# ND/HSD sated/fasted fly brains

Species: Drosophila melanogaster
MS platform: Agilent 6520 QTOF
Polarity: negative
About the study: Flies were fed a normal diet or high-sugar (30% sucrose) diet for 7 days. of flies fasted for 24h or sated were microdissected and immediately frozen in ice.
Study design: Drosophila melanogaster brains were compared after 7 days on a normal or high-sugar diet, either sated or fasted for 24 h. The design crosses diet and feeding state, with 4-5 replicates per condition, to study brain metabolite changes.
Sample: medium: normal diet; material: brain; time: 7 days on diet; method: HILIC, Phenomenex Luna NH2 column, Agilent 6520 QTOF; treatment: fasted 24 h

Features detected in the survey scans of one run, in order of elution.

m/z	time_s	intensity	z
233.044	14	1.2e3	-
456.827	15	8.7e2	-
727.991	17	8.5e2	-
209.071	18	8.4e2	-
214.912	18	6.7e2	-
270.880	19	1.6e3	-
234.922	19	1.2e3	-
318.885	19	6.8e2	-
174.955	20	1.9e3	-
259.919	20	8.7e2	-
152.930	20	7.6e2	-
212.908	21	6.7e2	-
261.060	22	8.1e2	-
199.167	22	7.1e2	-
256.236	22	6.5e2	-
534.805	25	8.6e2	-
212.915	26	6.4e2	-
247.048	27	1.5e3	-
1042.048	27	7.7e2	-
358.875	30	6.7e2	-
186.971	31	9.2e2	-
476.839	32	7.7e2	-
417.070	33	8.8e2	-
253.020	33	8.4e2	-
134.972	33	8.0e2	-
176.983	34	7.5e2	-
354.854	34	6.4e2	-
121.030	36	8.0e2	-
259.922	36	7.0e2	-
129.091	36	6.5e2	-
456.829	37	9.0e2	-
254.905	38	7.1e2	-
534.811	38	6.6e2	-
310.900	39	1.0e3	-
1010.023	39	6.7e2	-
233.046	40	1.2e3	-
969.001	40	1.2e3	-
518.846	40	6.9e2	-
358.881	41	6.8e2	-
257.922	42	7.3e2	-
177.044	43	9.7e2	-
807.987	43	8.7e2	-
233.923	44	1.2e3	-
261.054	44	7.1e2	-
1042.041	45	1.2e3	-
312.905	45	1.2e3	-
114.926	45	7.9e2	-
233.925	47	1.2e3	-
254.905	47	7.6e2	-
137.935	48	6.6e2	-
150.935	48	6.6e2	-
205.158	49	7.2e2	-
285.046	50	1.3e3	-
358.878	50	7.2e2	-
141.016	52	1.1e3	-
199.169	52	7.3e2	-
176.980	54	8.5e2	-
456.834	54	8.2e2	-
235.181	54	7.5e2	-
605.997	55	7.2e2	-
370.866	55	6.7e2	-
1016.983	55	6.5e2	-
283.267	58	1.7e3	-
177.043	58	9.0e2	-
352.855	59	7.6e2	-
257.924	60	6.9e2	-
263.049	60	6.5e2	-
256.236	63	7.0e2	-
330.917	63	6.8e2	-
212.911	66	7.7e2	-
249.021	67	1.0e3	-
177.039	68	1.1e3	-
456.828	69	7.1e2	-
395.864	70	7.4e2	-
155.945	71	1.3e3	-
338.895	71	1.2e3	-
337.897	73	1.4e3	-
234.924	75	9.5e2	-
807.990	75	7.6e2	-
287.911	75	6.4e2	-
210.922	76	2.0e3	-
174.954	76	1.6e3	-
233.045	78	1.3e3	-
358.879	78	6.9e2	-
285.045	79	1.0e3	-
209.068	79	8.1e2	-
1031.980	81	9.2e2	1
176.928	81	8.4e2	-
274.878	81	6.4e2	-
247.046	82	1.5e3	-
120.038	82	1.5e3	-
261.058	82	1.2e3	-
234.921	82	1.0e3	-
257.924	84	8.1e2	-
352.860	84	7.4e2	-
247.050	85	1.2e3	-
285.047	85	1.1e3	-
174.955	87	1.6e3	-
969.008	87	7.7e2	-
186.973	87	7.6e2	-
141.017	88	1.0e3	-
486.451	91	1.0e3	-
284.267	91	7.9e2	-
490.407	92	1.4e3	1
156.947	92	1.3e3	-
253.020	92	7.9e2	-
486.455	93	1.0e3	1
434.348	94	1.0e3	-
402.357	95	9.6e2	-
654.579	95	9.4e2	-
637.585	96	1.6e3	1
406.316	96	1.5e3	-
235.179	97	1.0e3	-
654.307	97	7.0e2	-
609.555	98	1.4e3	-
524.276	98	1.2e3	-
235.181	98	1.0e3	-
610.554	98	1.0e3	-
241.218	98	7.3e2	-
568.504	99	1.0e3	-
677.532	99	1.0e3	1
224.029	99	8.4e2	-
440.305	99	6.6e2	-
549.534	100	1.2e3	-
594.512	100	9.6e2	-
582.532	100	8.5e2	-
800.484	100	7.1e2	1
596.333	101	1.8e3	1
597.518	101	1.7e3	-
585.341	101	1.4e3	1
507.486	101	1.3e3	-
585.508	101	1.3e3	-
256.237	101	1.0e3	-
552.498	101	9.5e2	-
540.268	101	8.4e2	-
994.031	101	7.3e2	-
508.476	102	1.8e3	-
396.347	102	1.7e3	1
653.302	102	1.4e3	-
577.567	102	1.4e3	-
562.517	102	1.3e3	-
534.487	102	1.3e3	-
199.170	102	1.1e3	-
588.483	102	1.0e3	-
969.005	102	1.0e3	-
622.542	102	9.7e2	-
350.307	102	9.6e2	-
614.532	102	9.2e2	-
486.450	102	8.2e2	-
550.533	102	7.8e2	-
807.990	102	7.3e2	-
580.527	102	6.8e2	-
794.009	102	6.6e2	-
94.981	102	6.5e2	-
1016.986	102	6.5e2	-
544.453	103	1.8e3	-
338.275	103	1.5e3	-
570.471	103	1.4e3	-
545.454	103	1.1e3	-
210.913	103	1.1e3	-
365.245	103	1.0e3	-
473.285	103	9.3e2	-
428.344	103	7.8e2	-
586.503	103	7.4e2	-
615.530	103	7.2e2	-
587.504	103	7.0e2	-
292.891	103	6.8e2	-
298.262	104	1.8e3	-
316.244	104	1.4e3	-
543.461	104	1.4e3	-
403.315	104	1.1e3	-
388.280	104	9.7e2	-
318.238	104	7.7e2	-
669.161	104	7.3e2	-
214.145	104	7.0e2	-
557.484	104	6.5e2	-
411.275	105	1.7e3	1
334.235	105	1.6e3	-
698.479	105	1.3e3	-
770.567	105	1.0e3	-
669.166	105	9.1e2	-
235.179	105	8.8e2	-
363.230	105	7.6e2	-
412.343	105	7.4e2	-
702.464	105	7.4e2	-
804.573	106	1.9e3	-
350.239	106	1.5e3	-
802.567	106	1.5e3	-
828.575	106	1.5e3	1
401.270	106	1.5e3	-
673.473	106	1.3e3	-
768.550	106	1.2e3	1
806.575	106	1.2e3	1
803.558	106	9.9e2	-
736.451	106	9.1e2	-
209.067	106	8.1e2	-
430.356	106	6.8e2	-
766.528	107	1.8e3	1
762.528	107	1.6e3	-
386.257	107	1.1e3	-
720.459	107	1.0e3	-
691.456	107	8.3e2	-
827.554	107	7.7e2	-
582.346	108	1.7e3	-
756.553	108	1.1e3	-
786.531	108	8.6e2	-
782.565	108	7.8e2	-
719.466	108	7.3e2	-
796.550	108	7.2e2	-
578.343	109	1.6e3	1
876.544	109	7.3e2	-
409.207	109	6.8e2	-
554.325	110	1.7e3	-
681.299	110	1.3e3	-
138.940	110	8.8e2	-
177.040	110	8.5e2	-
141.016	111	1.6e3	-
852.540	111	1.5e3	1
132.936	111	1.4e3	-
552.329	111	1.3e3	-
581.349	111	1.2e3	-
704.468	111	1.0e3	-
192.902	111	1.0e3	-
249.022	111	9.5e2	-
585.347	111	8.5e2	-
121.029	111	7.9e2	-
693.454	111	7.6e2	-
700.518	112	2.0e3	1
393.272	112	1.2e3	-
721.477	112	1.1e3	-
253.037	112	1.1e3	-
60.018	112	1.1e3	-
156.949	112	1.0e3	-
765.535	112	1.0e3	-
722.486	112	1.0e3	-
724.507	112	9.3e2	-
826.540	112	9.3e2	-
199.166	112	8.8e2	-
691.482	112	8.7e2	-
780.549	112	8.5e2	-
286.909	112	8.3e2	-
327.017	112	6.6e2	-
176.927	112	6.4e2	-
657.497	113	1.8e3	1
690.541	113	1.5e3	-
193.053	113	1.4e3	-
754.565	113	1.3e3	-
570.465	113	1.1e3	-
256.234	113	9.6e2	-
330.226	113	9.5e2	-
710.476	113	8.8e2	-
711.483	113	7.4e2	-
632.494	113	6.8e2	-
375.202	113	6.4e2	-
224.030	114	1.0e3	-
176.982	115	1.0e3	-
156.951	115	9.0e2	-
240.058	115	8.7e2	-
800.510	115	6.9e2	-
581.342	116	1.3e3	-
208.936	116	8.7e2	-
610.552	116	6.7e2	-
174.058	117	7.3e2	-
633.504	117	6.4e2	-
210.916	118	1.2e3	-
241.216	118	7.5e2	-
700.509	119	1.2e3	-
199.160	119	1.2e3	-
314.079	119	9.1e2	-
880.571	119	8.7e2	-
854.556	120	1.2e3	-
557.478	120	6.4e2	-
604.522	121	1.5e3	-
655.569	121	1.3e3	1
673.483	122	1.2e3	-
253.037	122	1.1e3	-
701.515	122	9.3e2	-
588.478	122	9.2e2	-
703.543	122	9.1e2	-
193.050	122	9.0e2	-
878.560	122	8.9e2	-
700.597	122	7.0e2	-
168.963	122	6.5e2	-
538.517	123	1.7e3	-
756.573	123	1.5e3	-
247.043	123	1.1e3	-
653.577	123	1.1e3	-
615.535	123	1.0e3	-
828.583	123	9.7e2	-
576.488	123	8.4e2	-
568.502	123	6.9e2	-
767.524	123	6.8e2	-
415.302	124	2.0e3	-
654.579	124	1.7e3	-
795.559	124	1.6e3	1
562.518	124	1.4e3	-
677.531	124	1.1e3	-
342.295	124	1.0e3	-
586.507	124	9.7e2	-
395.270	124	9.0e2	-
683.587	124	7.4e2	-
423.155	124	7.4e2	-
597.337	124	6.9e2	-
134.975	124	6.9e2	-
473.270	124	6.8e2	-
597.517	125	1.5e3	-
176.064	125	1.4e3	-
655.577	125	1.4e3	-
549.534	125	1.1e3	-
524.278	125	1.1e3	-
616.518	125	9.7e2	-
672.467	125	8.8e2	-
582.537	125	7.2e2	-
669.450	125	6.8e2	-
338.270	126	1.7e3	-
396.347	126	1.5e3	-
313.256	126	1.2e3	-
567.546	126	1.1e3	-
545.458	126	1.1e3	-
823.586	126	1.0e3	-
585.339	126	1.0e3	-
802.569	126	9.2e2	1
371.070	126	8.0e2	-
679.551	126	8.0e2	-
770.565	126	7.8e2	-
368.318	126	7.6e2	-
200.130	126	7.2e2	-
550.533	126	7.0e2	-
364.357	126	7.0e2	-
539.518	126	6.5e2	-
575.490	127	1.9e3	-
613.539	127	1.7e3	1
849.607	127	1.6e3	-
508.477	127	1.4e3	-
590.490	127	1.2e3	-
314.080	127	9.9e2	-
215.140	127	8.9e2	-
149.008	127	8.8e2	-
675.490	127	8.6e2	-
359.220	127	8.2e2	-
609.556	127	8.1e2	-
831.613	127	7.9e2	-
552.501	127	7.0e2	-
277.226	128	2.0e3	-
170.118	128	1.9e3	-
395.217	128	1.7e3	-
311.240	128	1.2e3	-
326.235	128	1.2e3	-
588.485	128	1.1e3	-
447.133	128	1.0e3	-
424.333	128	9.8e2	-
807.566	128	9.2e2	1
782.565	128	9.1e2	-
404.299	128	8.4e2	-
401.275	128	8.4e2	-
580.538	128	8.2e2	-
657.481	128	7.7e2	-
199.159	129	1.7e3	-
725.513	129	1.6e3	-
723.494	129	1.4e3	1
373.276	129	1.4e3	-
577.563	129	1.3e3	-
315.270	129	1.3e3	-
543.462	129	1.2e3	-
355.168	129	1.2e3	-
534.487	129	1.2e3	-
240.060	129	1.0e3	-
704.467	129	1.0e3	-
349.233	129	1.0e3	-
507.486	129	9.5e2	-
403.308	129	9.1e2	-
696.463	129	9.0e2	-
580.526	129	8.3e2	-
392.238	129	8.2e2	-
656.568	129	6.5e2	-
832.588	130	2.1e3	1
758.572	130	1.7e3	1
673.478	130	1.6e3	1
328.252	130	1.6e3	-
352.245	130	1.4e3	-
576.493	130	1.1e3	-
337.215	130	1.1e3	-
768.546	130	1.1e3	-
201.124	130	9.6e2	-
731.558	130	9.6e2	-
587.511	130	9.3e2	-
860.601	130	8.9e2	1
358.281	130	8.3e2	-
225.022	130	7.6e2	-
208.131	130	6.9e2	-
711.306	131	2.0e3	1
227.201	131	2.0e3	-
346.220	131	1.8e3	-
324.231	131	1.8e3	-
812.544	131	1.8e3	1
310.303	131	1.7e3	-
570.470	131	1.6e3	-
194.939	131	1.5e3	-
316.245	131	1.4e3	-
256.237	131	1.4e3	-
